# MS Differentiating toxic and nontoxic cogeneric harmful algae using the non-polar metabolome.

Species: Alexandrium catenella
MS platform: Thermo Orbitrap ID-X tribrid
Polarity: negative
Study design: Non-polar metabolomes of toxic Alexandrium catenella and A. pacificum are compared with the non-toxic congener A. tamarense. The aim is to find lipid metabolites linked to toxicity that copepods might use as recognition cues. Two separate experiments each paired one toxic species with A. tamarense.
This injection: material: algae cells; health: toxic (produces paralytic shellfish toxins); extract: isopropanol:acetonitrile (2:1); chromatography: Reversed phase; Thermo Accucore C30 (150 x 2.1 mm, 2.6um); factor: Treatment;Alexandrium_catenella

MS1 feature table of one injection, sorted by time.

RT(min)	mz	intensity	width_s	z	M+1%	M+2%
2.57	709.432	1.1e5	6	-	-	-
2.57	687.393	9.7e4	5	1	67	-
2.57	673.416	9.0e4	3	-	-	-
2.57	457.401	8.0e4	6	-	-	-
2.57	919.546	7.6e4	3	-	-	-
2.58	685.407	2.7e5	4	1	53	-
2.58	761.467	2.0e5	3	1	59	-
2.58	675.424	1.5e5	4	-	-	-
2.58	840.567	1.4e5	2	-	-	-
2.58	479.375	1.2e5	4	-	-	-
2.58	653.381	1.1e5	5	-	-	-
2.58	941.556	1.1e5	3	-	-	-
2.58	485.433	1.0e5	4	-	-	-
2.58	685.434	9.9e4	6	-	-	-
2.58	681.458	9.9e4	7	-	-	-
2.58	681.412	9.9e4	4	-	-	-
2.58	999.513	9.8e4	5	-	-	-
2.58	671.328	8.8e4	3	-	-	-
2.58	795.436	8.1e4	4	-	-	-
2.59	990.506	4.0e5	3	1	75	-
2.59	783.457	2.9e5	3	1	30	-
2.59	836.589	2.0e5	4	1	51	-
2.59	641.381	1.7e5	3	1	56	-
2.59	829.475	1.6e5	4	-	-	-
2.59	967.569	1.4e5	3	1	33	-
2.59	1740.041	1.4e5	3	1	87	-
2.59	505.337	9.3e4	6	-	-	-
2.59	1711.956	8.6e4	2	-	-	-
2.59	1045.586	8.6e4	3	-	-	-
2.59	710.436	8.5e4	3	-	-	-
2.59	843.488	8.2e4	6	-	-	-
2.59	972.505	8.0e4	4	-	-	-
2.59	701.427	7.9e4	3	-	-	-
2.59	957.039	7.6e4	3	-	-	-
2.60	562.414	4.3e5	5	1	34	-
2.60	655.421	3.7e5	3	1	50	-
2.60	872.538	3.6e5	3	1	52	19
2.60	574.414	1.6e5	3	1	37	-
2.60	739.418	1.6e5	3	-	-	-
2.60	1091.578	1.6e5	3	-	-	-
2.60	889.584	1.5e5	3	1	49	-
2.60	772.558	1.3e5	3	1	53	-
2.60	839.564	1.3e5	6	-	-	-
2.60	882.513	1.3e5	8	-	-	-
2.60	1000.517	1.1e5	4	-	-	-
2.60	882.559	9.0e4	3	-	-	-
2.60	982.218	8.9e4	3	-	-	-
2.60	964.928	8.7e4	3	-	-	-
2.60	705.459	7.8e4	5	-	-	-
2.60	584.359	7.5e4	3	-	-	-
2.60	911.585	7.4e4	4	-	-	-
2.60	639.447	7.1e4	4	-	-	-
2.61	679.383	3.1e5	3	1	41	33
2.61	829.532	2.6e5	3	1	55	-
2.61	173.435	2.4e5	12	-	-	-
2.61	767.451	1.7e5	4	1	58	-
2.61	927.498	1.7e5	3	-	-	-
2.61	767.511	1.4e5	4	1	63	-
2.61	810.516	1.4e5	3	-	-	-
2.61	1970.021	1.0e5	4	1	100	89
2.61	812.553	1.0e5	2	-	-	-
2.61	879.493	9.8e4	5	-	-	-
2.61	1325.655	7.8e4	3	1	59	-
2.62	757.397	3.8e5	4	1	38	49
2.62	475.328	3.4e5	3	1	25	-
2.62	477.344	2.0e5	3	-	-	-
2.62	483.417	1.2e5	4	-	-	-
2.62	423.385	8.6e4	3	-	-	-
2.62	543.316	7.7e4	2	-	-	-
2.62	1162.919	2.3e5	5	-	-	-
2.62	439.391	2.0e5	3	-	-	-
2.62	870.595	1.6e5	3	-	-	-
2.62	453.331	1.3e5	2	-	-	-
2.62	725.689	1.2e5	2	-	-	-
2.62	305.023	7.7e4	36	-	-	-
2.63	963.534	4.2e5	3	1	57	-
2.63	159.975	2.7e5	3	-	-	-
2.63	1859.044	2.6e5	6	-	-	-
2.63	499.322	2.4e5	3	-	-	-
2.63	761.488	1.9e5	6	1	40	-
2.63	715.660	1.8e5	2	-	-	-
2.63	667.479	1.5e5	6	1	42	-
2.63	705.399	1.5e5	3	-	-	-
2.63	853.477	1.0e5	3	-	-	-
2.63	402.334	8.6e4	2	-	-	-
2.63	313.079	8.4e4	3	-	-	-
2.64	729.178	2.9e5	4	1	37	38
2.64	881.509	2.1e5	7	-	-	-
2.64	1014.535	1.8e5	3	1	66	-
2.64	664.479	1.1e5	4	-	-	-
2.64	165.041	8.1e4	3	-	-	-
2.65	1045.527	2.4e5	7	-	-	-
2.65	255.233	1.4e5	4	-	-	-
2.65	643.406	1.3e5	4	-	-	-
2.65	447.333	9.2e4	3	-	-	-
2.65	992.488	7.2e4	3	-	-	-
2.66	992.522	2.0e5	5	1	56	-
2.66	597.391	1.5e5	6	-	-	-
2.66	984.260	1.3e5	4	-	-	-
2.66	966.917	1.3e5	4	-	-	-
2.66	1185.768	1.2e5	2	-	-	-
2.66	959.004	7.0e4	3	-	-	-
2.67	761.467	1.8e5	6	-	-	-
2.67	998.540	1.7e5	7	1	51	-
2.67	902.549	1.3e5	6	1	45	-
2.67	585.400	1.1e5	6	-	-	-
2.67	755.474	7.6e4	7	-	-	-
2.68	721.420	2.5e5	4	1	43	-
2.68	762.470	1.4e5	4	-	-	-
2.68	930.514	1.0e5	4	1	89	-
2.68	685.489	9.3e4	9	-	-	-
2.69	465.305	2.9e5	4	-	-	-
2.69	735.449	2.9e5	8	1	45	-
2.69	170.833	2.3e5	3	-	-	-
2.69	168.836	1.6e5	3	-	-	-
2.69	172.830	1.2e5	2	-	-	-
2.69	1665.959	1.2e5	15	-	-	-
2.69	867.494	9.5e4	4	-	-	-
2.70	654.431	1.1e5	2	-	-	-
2.70	231.932	1.1e5	5	-	-	-
2.70	1975.058	1.0e5	5	-	-	-
2.70	308.998	8.7e4	5	-	-	-
2.70	769.466	8.7e4	3	-	-	-
2.70	1466.975	8.2e4	4	-	-	-
2.70	853.580	8.1e4	8	-	-	-
2.70	1001.529	8.1e4	5	-	-	-
2.70	814.483	7.4e4	3	-	-	-
2.71	838.605	3.4e5	3	1	46	-
2.71	1017.472	2.8e5	3	1	53	-
2.71	508.233	1.7e5	3	-	-	-
2.71	669.458	1.4e5	3	1	56	-
2.71	653.427	1.3e5	3	-	-	-
2.71	487.020	1.2e5	3	-	-	-
2.71	920.611	1.1e5	3	-	-	-
2.71	627.401	1.0e5	4	-	-	-
2.71	1113.927	9.1e4	3	-	-	-
2.71	1327.670	9.0e4	7	-	-	-
2.71	423.007	8.3e4	4	-	-	-
2.71	879.559	7.6e4	4	-	-	-
2.71	469.030	7.0e4	3	-	-	-
2.72	620.456	4.4e5	5	1	41	-
2.72	431.299	2.6e5	3	-	-	-
2.72	836.532	2.3e5	3	-	-	-
2.72	792.526	1.6e5	4	1	47	-
2.72	503.390	1.6e5	2	-	-	-
2.72	581.369	1.2e5	4	-	-	-
2.72	643.396	9.9e4	3	-	-	-
2.72	511.311	9.5e4	3	-	-	-
2.72	1262.912	9.4e4	3	-	-	-
2.72	466.308	9.4e4	4	-	-	-
2.72	837.548	8.9e4	4	-	-	-
2.72	936.606	8.3e4	3	-	-	-
2.72	455.014	7.4e4	3	-	-	-
2.72	405.017	7.0e4	4	-	-	-
2.73	159.975	4.3e5	3	-	-	-
2.73	922.569	3.9e5	3	1	64	-
2.73	836.509	2.9e5	3	1	59	-
2.73	623.393	2.8e5	3	-	-	-
2.73	774.574	2.1e5	3	1	45	-
2.73	481.354	2.1e5	2	-	-	-
2.73	1303.670	2.0e5	3	1	59	-
2.73	1212.917	1.9e5	6	-	-	-
2.73	676.464	1.7e5	3	-	-	-
2.73	156.981	1.5e5	3	-	-	-
2.73	508.365	1.5e5	3	-	-	-
2.73	905.531	1.4e5	4	-	-	-
2.73	281.249	1.3e5	4	-	-	-
2.73	719.453	1.2e5	5	-	-	-
2.73	373.010	1.1e5	9	-	-	-
2.74	780.521	3.4e5	2	1	70	-
2.74	341.269	2.8e5	2	-	-	-
2.74	809.449	2.6e5	4	1	51	-
2.74	908.647	2.6e5	3	1	52	-
2.74	457.298	2.5e5	3	-	-	-
2.74	776.424	2.1e5	3	1	44	-
2.74	837.536	2.1e5	3	-	-	-
2.74	293.176	1.9e5	3	-	-	-
2.74	668.511	1.9e5	3	-	-	-
2.74	861.504	1.8e5	2	-	-	-
2.74	649.408	1.7e5	2	-	-	-
2.74	488.339	1.6e5	2	-	-	-
2.74	858.574	1.4e5	8	1	67	-
2.74	1165.617	1.4e5	3	1	92	-
2.74	508.734	8.3e4	3	-	-	-
2.74	695.391	7.4e4	2	-	-	-
2.74	323.013	7.4e4	4	-	-	-
2.74	1741.998	2.5e5	2	1	110	61
2.74	1069.536	2.4e5	6	-	-	-
2.74	738.457	1.8e5	3	-	-	-
2.74	732.434	1.8e5	3	1	61	-
2.74	727.417	1.5e5	3	-	-	-
2.74	443.368	1.2e5	3	-	-	-
2.74	669.412	1.1e5	6	-	-	-
2.75	637.385	2.7e5	4	-	-	-
2.75	507.222	1.7e5	2	-	-	-
2.76	697.407	2.4e5	7	-	-	-
2.76	785.452	1.9e5	6	1	65	-
2.77	1531.925	4.3e5	3	1	101	76
2.77	818.083	3.2e5	4	-	-	-
2.77	761.488	2.8e5	4	-	-	-
2.77	804.925	2.7e5	4	-	-	-
2.77	858.509	2.2e5	3	-	-	-
2.77	819.098	1.8e5	4	-	-	-
2.77	766.449	1.8e5	4	-	-	-
2.77	805.916	1.7e5	3	-	-	-
2.77	923.447	1.5e5	4	-	-	-
2.77	765.446	1.4e5	6	-	-	-
2.78	173.435	3.6e5	4	-	-	-
2.78	671.427	2.1e5	4	-	-	-
2.78	509.277	1.6e5	4	-	-	-
2.78	955.540	1.6e5	4	-	-	-
2.78	202.993	1.5e5	4	-	-	-
2.78	1645.918	1.4e5	4	1	121	-
2.78	798.910	1.2e5	4	-	-	-
2.79	623.452	3.7e5	4	1	29	-
2.79	861.593	2.9e5	5	1	49	-
2.79	273.187	1.5e5	5	-	-	-
2.79	798.915	1.4e5	3	-	-	-
2.79	824.311	1.4e5	3	-	-	-
2.79	991.520	8.6e4	6	-	-	-
2.80	457.402	3.3e5	3	1	23	-
2.80	869.564	2.9e5	2	-	-	-
2.80	857.506	2.3e5	5	-	-	-
2.80	1722.012	1.5e5	3	1	107	-
2.80	851.564	7.4e4	3	-	-	-
2.81	866.470	2.0e5	5	1	44	-
2.81	1568.905	1.4e5	5	-	-	-
2.82	666.495	2.7e5	3	1	31	-
2.82	915.599	2.3e5	3	-	-	-
2.82	683.474	2.0e5	4	-	-	-
2.82	1000.674	1.6e5	4	1	78	-
2.82	698.410	1.2e5	7	-	-	-
2.83	715.418	2.5e5	3	-	-	-
2.83	744.527	1.9e5	3	-	-	-
2.84	904.580	2.2e5	5	1	51	-
2.84	1073.558	2.0e5	8	-	-	-
2.84	634.472	1.5e5	4	-	-	-
2.84	383.353	1.5e5	3	-	-	-
2.85	801.480	3.3e5	3	1	76	-
2.85	1161.590	2.6e5	4	-	-	-
2.85	763.479	1.9e5	8	-	-	-
2.85	1269.769	1.6e5	4	1	68	-
2.85	1822.119	2.0e5	2	-	-	-
2.86	197.808	4.3e5	3	-	-	-
2.86	1117.543	2.2e5	6	-	-	-
2.86	861.483	2.2e5	5	1	80	-
2.86	1726.044	2.0e5	3	1	86	-
2.87	1581.962	4.1e5	4	-	-	-
2.87	173.436	3.8e5	6	-	-	-
2.87	586.383	2.0e5	4	-	-	-
2.87	594.550	2.0e5	4	-	-	-
2.87	1250.905	1.6e5	5	-	-	-
2.87	505.333	1.6e5	6	-	-	-
2.87	994.577	1.5e5	3	-	-	-
2.87	1012.672	1.4e5	2	-	-	-
2.87	598.407	1.2e5	4	-	-	-
2.87	460.331	9.3e4	6	-	-	-
2.88	762.516	3.9e5	4	1	44	-
2.88	911.499	3.6e5	4	1	71	-
2.88	767.474	2.0e5	4	-	-	-
2.88	732.527	1.5e5	5	-	-	-
2.88	957.544	1.3e5	7	-	-	-
2.88	958.547	1.3e5	4	-	-	-
2.88	582.641	1.1e5	4	-	-	-
2.89	1015.564	3.4e5	4	1	62	-
2.89	655.388	2.9e5	4	-	-	-
2.89	830.470	2.7e5	5	1	45	-
2.89	443.248	2.5e5	5	-	-	-
2.89	1225.960	2.0e5	3	-	-	-
2.89	723.436	1.9e5	5	-	-	-
2.89	739.479	1.4e5	7	-	-	-
2.90	841.511	3.2e5	5	1	46	-
2.90	459.327	3.1e5	5	-	-	-
2.90	1248.905	2.9e5	5	1	88	-
2.90	1118.546	1.8e5	6	-	-	-
2.90	231.932	1.4e5	10	-	-	-
2.90	1272.866	1.4e5	4	1	104	-
2.90	1851.006	1.2e5	6	-	-	-
2.90	457.402	1.0e5	2	-	-	-
2.91	803.197	4.3e5	3	1	46	29
2.91	580.339	4.1e5	3	1	26	-
2.91	868.514	1.8e5	4	-	-	-
2.91	195.811	1.7e5	6	-	-	-
2.91	772.448	1.2e5	3	-	-	-
2.91	168.836	1.1e5	3	-	-	-
2.91	1251.908	1.0e5	4	-	-	-
2.92	637.385	4.5e5	4	1	45	-
2.92	1720.018	2.7e5	3	1	136	58
2.92	906.595	2.0e5	3	-	-	-
2.92	658.433	1.8e5	8	-	-	-
2.92	838.484	1.6e5	2	-	-	-
2.92	1262.913	1.6e5	5	-	-	-
2.92	1529.934	1.4e5	3	1	102	-
2.92	1352.906	1.4e5	3	-	-	-
2.92	170.833	1.2e5	3	-	-	-
2.92	239.060	1.0e5	4	-	-	-
2.93	811.489	2.9e5	4	1	38	-
2.93	958.823	2.5e5	2	-	-	-
2.93	889.536	2.0e5	3	1	56	-
2.93	487.395	1.9e5	4	1	23	-
2.93	924.642	1.9e5	3	1	45	-
2.93	639.448	1.7e5	4	-	-	-
2.93	950.600	1.5e5	3	-	-	-
2.93	199.805	8.4e4	2	-	-	-
2.93	550.428	7.1e4	3	-	-	-
2.93	326.988	7.0e4	5	-	-	-
2.94	927.533	1.7e5	3	1	66	-
2.94	1265.983	1.4e5	5	-	-	-
2.94	787.467	7.3e4	3	-	-	-
2.95	616.461	4.4e5	4	1	33	-
2.95	829.439	2.1e5	3	1	52	-
2.95	999.536	1.6e5	3	1	62	-
2.95	1099.567	1.3e5	3	1	97	-
2.95	623.452	1.2e5	3	-	-	-
2.95	678.495	1.2e5	4	-	-	-
2.95	387.026	1.2e5	5	-	-	-
2.95	415.021	9.4e4	4	-	-	-
2.95	455.014	8.9e4	7	-	-	-
2.95	284.998	8.1e4	10	-	-	-
2.95	965.632	8.1e4	3	-	-	-
2.95	327.233	7.1e4	24	-	-	-
2.96	527.353	3.7e5	3	-	-	-
2.96	876.584	2.8e5	4	1	56	-
2.96	772.491	2.6e5	4	1	52	-
2.96	159.975	1.9e5	3	-	-	-
2.96	771.723	1.9e5	3	-	-	-
2.96	711.423	1.7e5	4	-	-	-
2.96	462.359	1.4e5	7	1	39	-
2.96	770.543	1.3e5	3	-	-	-
2.96	423.007	1.1e5	8	-	-	-
2.96	850.569	1.1e5	3	-	-	-
2.96	355.285	1.1e5	4	-	-	-
2.96	430.365	9.9e4	3	-	-	-
2.96	794.485	9.4e4	7	-	-	-
2.96	156.981	8.9e4	6	-	-	-
2.96	358.994	8.7e4	4	-	-	-
2.96	453.359	8.7e4	4	-	-	-
2.96	894.551	8.4e4	3	-	-	-
2.96	976.536	7.4e4	3	-	-	-
2.96	679.396	7.1e4	6	-	-	-
2.97	680.510	2.8e5	3	-	-	-
2.97	481.363	2.0e5	4	-	-	-
2.97	764.532	1.9e5	3	1	52	-
2.97	579.426	1.6e5	3	1	37	-
2.97	465.432	9.6e4	3	-	-	-
2.97	827.496	8.6e4	3	1	55	-
2.97	415.001	7.0e4	5	-	-	-
2.97	867.494	2.6e5	3	1	55	-
2.97	695.510	2.5e5	7	1	45	24
2.97	664.479	1.9e5	4	-	-	-
2.97	1255.670	1.9e5	4	1	82	-
2.97	667.479	1.7e5	5	-	-	-
2.97	1555.949	1.2e5	3	-	-	-
2.97	611.500	1.0e5	7	-	-	-
2.97	853.579	9.6e4	5	-	-	-
2.97	1162.920	9.3e4	8	-	-	-
2.97	337.029	7.9e4	3	-	-	-
2.97	975.471	7.9e4	3	-	-	-
2.97	677.381	7.2e4	3	-	-	-
2.98	1702.984	1.6e5	3	1	74	-
2.98	865.492	1.3e5	4	-	-	-
2.98	1312.910	1.1e5	7	-	-	-
2.98	350.988	7.2e4	11	-	-	-
2.98	1799.064	7.0e4	2	-	-	-
2.99	618.458	2.2e5	4	1	38	-
2.99	873.709	1.1e5	3	-	-	-
3.00	856.485	2.9e5	4	1	72	-
3.00	793.490	2.3e5	3	1	41	-
3.00	696.506	1.7e5	3	1	37	-
3.00	1589.995	1.3e5	3	-	-	-
3.00	846.461	1.2e5	4	-	-	-
3.00	832.615	1.1e5	3	-	-	-
3.00	1587.983	1.1e5	3	-	-	-
3.00	168.836	9.7e4	2	-	-	-
3.00	461.364	9.0e4	4	-	-	-
3.00	847.477	7.9e4	3	-	-	-
3.00	833.606	7.4e4	2	-	-	-
3.00	301.217	7.4e4	4	-	-	-
3.01	173.436	2.1e5	4	-	-	-
3.01	346.177	2.0e5	3	-	-	-
3.01	170.833	1.9e5	3	-	-	-
3.01	231.932	1.5e5	7	-	-	-
3.01	796.559	1.0e5	7	-	-	-
3.01	172.830	9.0e4	3	-	-	-
3.01	515.016	7.4e4	4	-	-	-
3.01	939.421	7.4e4	3	-	-	-
3.02	817.486	3.7e5	2	1	35	-
3.02	828.518	2.2e5	3	1	52	-
3.02	773.500	2.2e5	6	1	63	-
3.02	1631.980	1.4e5	4	1	121	-
3.03	1675.975	2.4e5	4	1	85	-
3.03	1005.502	2.1e5	5	1	45	-
3.03	941.516	2.0e5	3	-	-	-
3.03	1018.640	1.6e5	6	1	88	-
3.03	671.428	1.3e5	3	-	-	-
3.03	1876.037	7.0e4	3	1	147	-
3.04	1398.960	3.0e5	3	1	88	-
3.04	1475.912	2.5e5	3	1	60	-
3.04	517.267	2.0e5	3	-	-	-
3.04	1771.114	1.6e5	3	1	98	76
